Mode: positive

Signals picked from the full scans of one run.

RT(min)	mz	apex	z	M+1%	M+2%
16.74	700.654	2.7e1	-	-	-
16.74	585.496	2.3e1	-	-	-
16.74	521.472	2.0e1	-	-	-
16.75	633.606	4.6e1	-	-	-
16.75	628.573	3.8e1	-	-	-
16.75	534.488	3.6e1	-	-	-
16.75	551.524	3.3e1	-	-	-
16.75	547.488	3.1e1	-	-	-
16.75	696.641	2.9e1	-	-	-
16.75	671.628	2.2e1	-	-	-
16.76	579.555	4.5e1	-	-	-
16.76	651.642	4.1e1	-	-	-
16.76	603.558	4.0e1	-	-	-
16.76	575.525	3.4e1	-	-	-
16.76	182.187	2.6e1	-	-	-
16.76	693.702	2.6e1	-	-	-
16.76	744.709	2.2e1	-	-	-
16.76	533.471	2.1e1	-	-	-
16.76	570.587	2.0e1	-	-	-
16.77	593.562	5.4e1	-	-	-
16.77	662.647	5.3e1	-	-	-
16.77	595.590	4.7e1	-	-	-
16.77	665.667	3.6e1	-	-	-
16.77	555.557	2.4e1	-	-	-
16.77	217.102	2.1e1	-	-	-
16.78	604.567	7.0e1	-	-	-
16.78	664.664	4.7e1	-	-	-
16.78	614.554	4.0e1	-	-	-
16.78	522.488	3.9e1	-	-	-
16.78	129.987	3.9e1	-	-	-
16.78	577.534	3.7e1	-	-	-
16.78	656.596	3.5e1	-	-	-
16.78	702.679	3.3e1	-	-	-
16.78	549.514	2.8e1	-	-	-
16.78	520.485	2.8e1	-	-	-
16.78	687.641	2.7e1	-	-	-
16.78	667.683	2.2e1	-	-	-
16.78	573.496	2.1e1	-	-	-
16.79	622.608	7.0e1	-	-	-
16.79	607.586	5.9e1	-	-	-
16.79	654.608	5.0e1	-	-	-
16.79	563.529	2.6e1	-	-	-
16.79	532.482	2.5e1	-	-	-
16.79	689.668	2.5e1	-	-	-
16.79	186.145	2.2e1	-	-	-
16.79	536.156	9.2e1	-	-	-
16.79	582.585	6.0e1	-	-	-
16.79	541.115	5.7e1	-	-	-
16.79	537.165	5.7e1	-	-	-
16.79	602.556	5.3e1	-	-	-
16.79	593.574	4.4e1	-	-	-
16.79	567.555	4.3e1	-	-	-
16.79	635.610	4.2e1	-	-	-
16.79	589.539	3.8e1	-	-	-
16.79	655.581	2.5e1	-	-	-
16.80	536.164	9.5e1	-	-	-
16.80	609.596	4.4e1	-	-	-
16.80	553.547	3.0e1	-	-	-
16.80	561.514	2.2e1	-	-	-
16.80	539.169	2.1e1	-	-	-
16.81	739.494	5.0e1	-	-	-
16.81	631.587	4.2e1	-	-	-
16.81	572.513	3.7e1	-	-	-
16.81	538.160	3.3e1	-	-	-
16.81	765.479	3.3e1	-	-	-
16.81	542.110	2.9e1	-	-	-
16.81	821.528	2.6e1	-	-	-
16.81	539.522	2.6e1	-	-	-
16.81	498.493	2.2e1	-	-	-
16.81	545.479	2.1e1	-	-	-
16.82	636.639	6.1e1	-	-	-
16.82	623.618	4.5e1	-	-	-
16.82	536.512	4.4e1	-	-	-
16.82	601.535	3.3e1	-	-	-
16.82	182.191	2.8e1	-	-	-
16.82	544.483	2.6e1	-	-	-
16.83	535.490	2.5e1	-	-	-
16.83	728.699	2.4e1	-	-	-
16.83	710.655	2.1e1	-	-	-
16.84	580.576	7.6e1	-	-	-
16.84	550.529	5.5e1	-	-	-
16.84	686.647	4.0e1	-	-	-
16.84	565.538	3.9e1	-	-	-
16.84	656.595	3.9e1	-	-	-
16.84	740.701	2.5e1	-	-	-
16.84	612.641	2.4e1	-	-	-
16.84	622.624	6.6e1	-	-	-
16.84	635.626	5.4e1	-	-	-
16.84	644.598	5.0e1	-	-	-
16.84	595.592	4.4e1	-	-	-
16.84	702.672	3.6e1	-	-	-
16.84	146.981	3.3e1	-	-	-
16.84	651.657	3.2e1	-	-	-
16.84	696.642	2.7e1	-	-	-
16.85	562.523	5.9e1	-	-	-
16.85	554.560	5.6e1	-	-	-
16.85	616.564	4.9e1	-	-	-
16.85	591.547	4.7e1	-	-	-
16.85	688.654	4.2e1	-	-	-
16.85	575.531	3.5e1	-	-	-
16.85	304.974	2.7e1	-	-	-
16.85	525.519	2.2e1	-	-	-
16.86	604.570	7.1e1	-	-	-
16.86	664.669	5.2e1	-	-	-
16.86	658.614	4.4e1	-	-	-
16.86	427.287	4.1e1	-	-	-
16.86	631.575	3.7e1	-	-	-
16.86	642.596	3.4e1	-	-	-
16.86	577.528	3.2e1	-	-	-
16.86	677.669	2.6e1	-	-	-
16.87	630.580	5.9e1	-	-	-
16.87	660.635	5.5e1	-	-	-
16.87	624.629	5.0e1	-	-	-
16.87	633.593	4.8e1	-	-	-
16.87	548.509	4.5e1	-	-	-
16.87	690.670	4.2e1	-	-	-
16.87	567.559	3.6e1	-	-	-
16.87	158.961	3.6e1	-	-	-
16.87	597.605	3.2e1	-	-	-
16.87	546.498	3.0e1	-	-	-
16.88	226.951	6.5e1	-	-	-
16.88	588.543	4.7e1	-	-	-
16.88	554.553	4.6e1	-	-	-
16.88	670.615	3.9e1	-	-	-
16.88	661.635	3.8e1	-	-	-
16.88	539.533	3.4e1	-	-	-
16.88	526.523	3.3e1	-	-	-
16.88	668.633	3.1e1	-	-	-
16.88	587.528	3.1e1	-	-	-
16.88	549.501	3.1e1	-	-	-
16.88	561.505	2.8e1	-	-	-
16.88	485.347	2.1e1	-	-	-
16.88	518.466	2.0e1	-	-	-
16.89	636.630	7.8e1	1	59	67
16.89	265.963	6.3e1	-	-	-
16.89	649.632	4.3e1	-	-	-
16.89	593.563	4.3e1	-	-	-
16.89	645.603	4.3e1	-	-	-
16.89	615.538	3.6e1	-	-	-
16.89	583.595	3.1e1	-	-	-
16.89	496.478	2.3e1	-	-	-
16.90	608.602	8.2e1	-	-	-
16.90	564.545	6.5e1	-	-	-
16.90	619.576	6.0e1	-	-	-
16.90	427.277	4.1e1	-	-	-
16.90	229.139	3.6e1	-	-	-
16.90	563.520	3.5e1	-	-	-
16.90	684.630	3.3e1	-	-	-
16.90	714.678	2.9e1	-	-	-
16.90	182.189	2.8e1	-	-	-
16.90	492.439	2.4e1	-	-	-
16.90	575.397	2.1e1	-	-	-
16.90	719.705	2.1e1	-	-	-
16.90	610.614	5.6e1	-	-	-
16.90	706.693	4.0e1	-	-	-
16.90	679.656	3.5e1	-	-	-
16.90	659.613	3.4e1	-	-	-
16.90	553.541	3.3e1	-	-	-
16.90	629.573	3.3e1	-	-	-
16.90	742.697	2.4e1	-	-	-
16.90	723.683	2.0e1	-	-	-
16.91	609.591	4.5e1	-	-	-
16.91	273.166	4.3e1	-	-	-
16.91	600.530	3.2e1	-	-	-
16.91	547.493	2.7e1	-	-	-
16.91	521.480	2.2e1	-	-	-
16.92	158.964	5.2e1	-	-	-
16.92	536.518	4.3e1	-	-	-
16.92	591.558	3.9e1	-	-	-
16.92	565.531	3.7e1	-	-	-
16.92	589.543	3.4e1	-	-	-
16.93	590.559	6.2e1	-	-	-
16.93	605.573	5.1e1	-	-	-
16.93	551.534	3.2e1	-	-	-
16.93	572.500	2.5e1	-	-	-
16.94	617.571	4.5e1	-	-	-
16.94	663.648	3.5e1	-	-	-
16.94	629.559	3.0e1	-	-	-
16.94	535.497	2.8e1	-	-	-
16.94	598.620	2.8e1	-	-	-
16.95	441.302	4.8e1	-	-	-
16.95	573.507	2.7e1	-	-	-
16.95	564.537	6.4e1	-	-	-
16.95	891.465	2.9e1	-	-	-
16.96	952.588	1.0e2	1	56	-
16.96	1066.566	3.6e1	-	-	-
16.97	1272.899	2.8e1	-	-	-
16.97	929.534	2.3e1	-	-	-
16.98	975.551	8.3e1	1	57	-
16.98	655.582	2.7e1	-	-	-
16.99	240.229	7.6e1	-	-	-
16.99	282.276	7.5e1	-	-	-
16.99	254.246	6.9e1	-	-	-
16.99	304.305	5.7e1	-	-	-
16.99	680.694	5.1e1	-	-	-
16.99	198.184	4.1e1	-	-	-
16.99	390.294	3.6e1	-	-	-
16.99	681.568	3.2e1	-	-	-
16.99	211.166	3.0e1	-	-	-
16.99	170.155	2.1e1	-	-	-
